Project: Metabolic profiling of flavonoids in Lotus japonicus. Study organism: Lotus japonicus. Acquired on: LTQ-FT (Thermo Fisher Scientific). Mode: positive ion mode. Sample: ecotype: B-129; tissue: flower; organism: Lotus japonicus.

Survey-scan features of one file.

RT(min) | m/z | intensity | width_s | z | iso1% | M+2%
19.73 | 269.0963 | 9.2e4 | 27 | - | - | -
19.73 | 416.6255 | 6.4e4 | 29 | - | - | -
19.73 | 539.6971 | 6.3e4 | 20 | - | - | -
19.73 | 269.0942 | 4.9e4 | 39 | - | - | -
19.73 | 269.3473 | 4.6e4 | 27 | - | - | -
19.77 | 298.0688 | 7.8e5 | 27 | 1 | 11 | 7
19.77 | 282.0948 | 6.0e5 | 27 | 1 | 13 | -
19.77 | 422.1659 | 2.9e5 | 20 | 1 | 26 | -
19.77 | 538.1828 | 1.7e5 | 27 | 2 | 50 | -
19.77 | 541.1909 | 5.4e4 | 27 | - | - | -
19.77 | 460.1217 | 4.6e4 | 13 | - | - | -
19.77 | 420.6225 | 4.5e4 | 27 | - | - | -
19.83 | 260.1129 | 9.1e5 | 20 | 1 | 12 | -
19.83 | 277.1395 | 7.8e5 | 27 | 1 | 10 | -
19.83 | 519.2188 | 4.2e5 | 20 | 1 | 27 | -
19.83 | 530.2035 | 2.8e5 | 27 | 2 | 52 | -
19.83 | 439.1925 | 8.7e4 | 16 | - | - | -
19.83 | 536.2455 | 6.4e4 | 20 | - | - | -
19.83 | 519.2096 | 5.9e4 | 20 | - | - | -
19.83 | 444.1479 | 4.6e4 | 16 | - | - | -
19.89 | 541.2008 | 3.3e5 | 27 | 1 | 25 | -
19.89 | 546.1787 | 1.0e5 | 27 | - | - | -
19.89 | 557.1747 | 8.2e4 | 27 | - | - | -
19.89 | 551.1736 | 3.8e4 | 20 | - | - | -
20.01 | 400.6504 | 9.8e4 | 29 | - | - | -
20.01 | 579.6979 | 4.4e4 | 48 | - | - | -
20.47 | 1139.6091 | 4.4e4 | 164 | - | - | -
20.70 | 249.2060 | 4.7e4 | 56 | - | - | -
21.06 | 260.1129 | 1.1e5 | 50 | - | - | -
21.18 | 595.1453 | 4.9e4 | 18 | 1 | 28 | -
21.18 | 249.2061 | 4.8e4 | 75 | - | - | -
21.54 | 298.0688 | 3.8e4 | 57 | - | - | -
21.84 | 376.0382 | 9.2e4 | 50 | - | - | -
21.96 | 1119.7273 | 7.8e4 | 160 | - | - | -
21.96 | 260.1129 | 7.5e4 | 109 | - | - | -
21.96 | 282.0948 | 4.2e4 | 39 | - | - | -
22.32 | 1222.7866 | 4.0e4 | 15 | 1 | 71 | -
22.50 | 380.1917 | 4.9e4 | 18 | - | - | -
22.50 | 249.2060 | 4.5e4 | 36 | - | - | -
22.56 | 1118.7239 | 1.1e5 | 164 | - | - | -
22.56 | 385.1471 | 1.0e5 | 22 | - | - | -
22.56 | 401.1210 | 7.6e4 | 22 | - | - | -
22.68 | 298.0688 | 4.2e4 | 18 | - | - | -
22.74 | 300.0839 | 2.0e5 | 21 | 1 | 20 | -
22.80 | 284.1105 | 7.2e5 | 21 | 1 | 10 | -
22.80 | 542.2238 | 6.2e5 | 25 | 2 | 51 | -
22.80 | 672.7847 | 2.4e5 | 21 | 2 | 64 | -
22.80 | 534.2350 | 1.4e5 | 25 | 2 | 45 | -
22.80 | 411.6629 | 1.3e5 | 29 | - | - | -
22.80 | 414.1373 | 1.0e5 | 14 | - | - | -
22.80 | 542.2137 | 8.6e4 | 21 | 2 | 49 | -
22.80 | 554.2070 | 7.3e4 | 21 | 2 | 54 | -
22.80 | 545.2223 | 5.8e4 | 14 | - | - | -
22.80 | 261.6253 | 4.4e4 | 14 | 2 | 53 | -
22.86 | 523.2503 | 5.7e5 | 18 | 1 | 26 | -
22.86 | 279.1551 | 4.1e5 | 21 | 1 | 13 | -
22.86 | 545.2323 | 3.9e5 | 18 | 1 | 25 | -
22.86 | 325.1370 | 1.0e5 | 14 | - | - | -
22.86 | 550.2099 | 9.0e4 | 25 | 2 | 75 | -
22.86 | 523.2411 | 8.6e4 | 18 | - | - | -
22.86 | 424.1816 | 6.2e4 | 18 | - | - | -
22.86 | 271.1120 | 5.0e4 | 21 | - | - | -
22.86 | 441.2082 | 4.4e4 | 25 | - | - | -
22.86 | 419.6491 | 4.3e4 | 25 | 2 | 47 | -
22.86 | 561.2064 | 4.1e4 | 14 | - | - | -
22.92 | 282.0947 | 7.1e4 | 25 | 1 | 22 | -
22.98 | 609.2685 | 5.9e4 | 375 | 1 | 30 | -
22.98 | 412.1645 | 5.7e4 | 25 | - | - | -
23.04 | 609.2812 | 4.5e5 | 553 | 1 | 34 | 8
23.04 | 541.2160 | 9.8e4 | 36 | 2 | 60 | -
23.16 | 474.1735 | 8.9e4 | 20 | 1 | 26 | -
23.16 | 277.1394 | 4.7e4 | 20 | - | - | -
23.28 | 789.2091 | 4.2e4 | 11 | - | - | -
23.37 | 1118.7238 | 1.3e5 | 107 | 1 | 67 | -
23.37 | 376.0383 | 1.0e5 | 106 | - | - | -
23.49 | 416.1530 | 6.6e4 | 15 | - | - | -
23.54 | 411.1976 | 4.9e4 | 15 | - | - | -
23.60 | 387.1628 | 1.2e5 | 14 | 1 | 17 | -
23.60 | 382.2075 | 7.0e4 | 14 | - | - | -
23.60 | 751.3370 | 4.9e4 | 14 | - | - | -
23.60 | 403.1367 | 4.4e4 | 18 | - | - | -
23.66 | 723.2041 | 5.2e4 | 19 | - | - | -
23.66 | 409.2435 | 3.9e4 | 11 | - | - | -
23.79 | 811.4188 | 6.9e4 | 749 | - | - | -
23.86 | 376.0383 | 1.1e5 | 34 | - | - | -
23.86 | 266.2326 | 4.0e4 | 27 | - | - | -
23.86 | 277.1395 | 4.0e4 | 35 | - | - | -
23.98 | 260.1129 | 5.4e4 | 95 | - | - | -
24.04 | 249.2061 | 5.2e4 | 86 | - | - | -
24.04 | 899.2040 | 4.2e4 | 19 | - | - | -
24.04 | 282.0948 | 4.0e4 | 23 | - | - | -
24.30 | 266.2327 | 4.2e4 | 38 | 1 | 20 | -
24.43 | 773.2143 | 2.4e5 | 15 | 1 | 32 | -
24.43 | 795.1961 | 6.5e4 | 19 | 1 | 27 | -
24.56 | 271.1880 | 3.9e4 | 64 | - | - | -
24.74 | 205.0972 | 3.0e5 | 13 | 1 | 8 | -
24.74 | 810.4155 | 1.9e5 | 800 | - | - | -
24.74 | 1305.7873 | 1.4e5 | 17 | 1 | 78 | 30
24.74 | 453.2962 | 1.1e5 | 17 | 1 | 27 | -
24.74 | 409.1873 | 1.0e5 | 13 | - | - | -
24.74 | 205.0961 | 9.7e4 | 25 | 1 | 22 | -
24.74 | 464.2030 | 8.1e4 | 22 | - | - | -
24.74 | 246.1237 | 4.4e4 | 13 | - | - | -
24.74 | 1139.6096 | 3.8e4 | 32 | - | - | -
24.86 | 766.2673 | 1.0e5 | 15 | - | - | -
24.86 | 799.2567 | 5.7e4 | 21 | - | - | -
24.86 | 584.1593 | 3.9e4 | 11 | - | - | -
24.99 | 706.2139 | 6.5e4 | 33 | - | - | -
25.18 | 613.1770 | 7.2e4 | 61 | 1 | 27 | -
25.24 | 595.1664 | 9.8e4 | 53 | - | - | -
25.31 | 271.1879 | 3.9e4 | 34 | 1 | 17 | -
25.43 | 249.2061 | 5.0e4 | 75 | 1 | 17 | -
25.62 | 1124.6407 | 1.0e5 | 347 | - | - | -
25.62 | 883.2089 | 8.0e4 | 19 | 1 | 41 | -
25.62 | 266.2326 | 4.7e4 | 87 | - | - | -
25.62 | 260.1129 | 4.4e4 | 30 | 1 | 15 | -
25.68 | 376.0383 | 1.1e5 | 193 | - | - | -
25.68 | 323.0739 | 6.2e4 | 11 | - | - | -
25.94 | 260.1129 | 4.5e4 | 64 | - | - | -
26.00 | 249.2060 | 5.7e4 | 35 | - | - | -
26.13 | 579.1501 | 2.0e5 | 16 | 1 | 33 | 4
26.13 | 627.1560 | 1.5e5 | 16 | - | - | -
26.18 | 271.1880 | 4.1e4 | 31 | - | - | -
26.39 | 389.2173 | 4.2e4 | 59 | 1 | 21 | -
26.46 | 1124.6409 | 1.0e5 | 18 | - | - | -
26.65 | 249.2060 | 5.0e4 | 39 | 1 | 16 | -
26.65 | 271.1880 | 4.2e4 | 37 | - | - | -
26.69 | 627.1559 | 3.6e5 | 18 | 1 | 30 | 6
26.69 | 649.1378 | 7.2e4 | 26 | 1 | 27 | -
26.78 | 266.2326 | 4.1e4 | 11 | - | - | -
26.88 | 260.1128 | 4.0e4 | 26 | - | - | -
26.92 | 439.1578 | 6.1e4 | 17 | 1 | 26 | -
26.98 | 1124.6418 | 1.0e5 | 17 | - | - | -
26.98 | 271.1879 | 4.3e4 | 14 | - | - | -
27.17 | 741.2242 | 1.9e5 | 15 | 1 | 34 | 11
27.17 | 763.2059 | 4.5e4 | 19 | 1 | 38 | -
27.30 | 260.1129 | 3.8e4 | 67 | - | - | -
27.38 | 433.1343 | 2.0e5 | 15 | 1 | 22 | -
27.38 | 455.1162 | 9.5e4 | 15 | 1 | 18 | -
27.38 | 657.1665 | 6.3e4 | 17 | 1 | 35 | -
27.38 | 249.2060 | 5.6e4 | 46 | - | - | -
27.38 | 271.1880 | 4.6e4 | 21 | - | - | -
27.42 | 344.1340 | 4.7e4 | 13 | - | - | -
27.51 | 595.1662 | 1.2e5 | 73 | 1 | 37 | 26
27.51 | 346.1132 | 1.1e5 | 10 | 1 | 15 | -
27.51 | 613.1767 | 7.2e4 | 66 | - | - | -
27.51 | 368.0950 | 5.5e4 | 10 | 1 | 19 | -
27.55 | 597.1817 | 1.9e5 | 16 | 1 | 32 | -
27.55 | 363.1399 | 1.1e5 | 16 | 1 | 20 | -
27.64 | 611.1611 | 2.1e5 | 14 | 1 | 27 | 4
27.64 | 271.1880 | 4.6e4 | 27 | - | - | -
27.69 | 266.2326 | 4.7e4 | 85 | - | - | -
27.78 | 773.2140 | 8.5e5 | 17 | 1 | 37 | 9
27.78 | 795.1959 | 1.7e5 | 17 | 1 | 37 | 9
27.78 | 386.6076 | 6.9e4 | 17 | 2 | 39 | -
27.78 | 449.1081 | 5.2e4 | 25 | - | - | -
27.78 | 1178.3714 | 3.8e4 | 22 | 1 | 46 | -
27.87 | 476.1766 | 9.1e4 | 17 | 1 | 23 | -
27.92 | 1124.6420 | 1.1e5 | 38 | - | - | -
27.92 | 579.1503 | 7.3e4 | 18 | 1 | 30 | -
27.96 | 1101.6967 | 3.5e5 | 1837 | - | - | -
27.96 | 264.1442 | 3.5e5 | 16 | 1 | 11 | -
27.96 | 1118.7234 | 1.5e5 | 250 | 1 | 70 | 26
27.96 | 286.1262 | 7.6e4 | 16 | - | - | -
27.96 | 1101.6559 | 4.8e4 | 793 | 1 | 67 | 24
28.26 | 866.3339 | 5.0e4 | 14 | 1 | 46 | -
28.30 | 406.1644 | 2.6e5 | 77 | 1 | 19 | 4
28.30 | 1102.7001 | 2.6e5 | 1732 | - | - | -
28.30 | 249.2060 | 5.5e4 | 30 | 1 | 22 | -
28.34 | 264.1442 | 1.5e5 | 22 | 1 | 16 | -
28.34 | 924.2384 | 6.0e4 | 16 | 1 | 40 | -
28.38 | 810.9171 | 1.5e5 | 815 | - | - | -
28.42 | 271.1880 | 4.2e4 | 22 | - | - | -
28.54 | 266.2326 | 5.1e4 | 29 | - | - | -
28.58 | 611.1610 | 7.2e5 | 17 | 1 | 29 | 5
28.58 | 633.1430 | 1.5e5 | 14 | 1 | 29 | -
28.58 | 1243.2963 | 7.8e4 | 12 | 1 | 54 | 33
28.58 | 271.1880 | 4.9e4 | 14 | - | - | -
28.66 | 787.2295 | 4.0e4 | 14 | - | - | -
28.70 | 380.0324 | 5.6e4 | 82 | - | - | -
28.74 | 376.0383 | 1.6e5 | 180 | 1 | 18 | -
28.74 | 856.2877 | 1.3e5 | 14 | 1 | 39 | 16
28.74 | 759.1450 | 7.2e4 | 14 | 1 | 31 | -
28.78 | 420.1801 | 1.5e5 | 43 | 1 | 23 | -
28.78 | 867.2137 | 1.5e5 | 19 | 1 | 46 | 14
28.78 | 380.0760 | 4.6e4 | 14 | 2 | 33 | -
28.78 | 880.3498 | 3.9e4 | 14 | 1 | 42 | -
28.82 | 1103.7034 | 9.2e4 | 1771 | - | - | -
28.86 | 757.2001 | 5.2e5 | 12 | - | - | -
28.86 | 638.1503 | 6.6e4 | 14 | 2 | 70 | -
28.89 | 779.2013 | 7.2e5 | 33 | 1 | 38 | 11
28.89 | 389.6011 | 6.1e4 | 33 | 2 | 39 | -
28.89 | 795.1752 | 5.3e4 | 33 | - | - | -
29.01 | 235.1805 | 3.9e4 | 60 | - | - | -
29.05 | 1154.2991 | 9.2e4 | 26 | 2 | 88 | -
29.09 | 757.2189 | 7.4e6 | 26 | 1 | 40 | 9
29.09 | 378.6099 | 7.4e5 | 19 | 2 | 32 | -
29.09 | 378.6060 | 3.9e5 | 19 | 2 | 62 | -
29.09 | 433.1133 | 3.2e5 | 29 | 1 | 23 | -
29.09 | 758.2036 | 3.0e5 | 26 | - | - | -
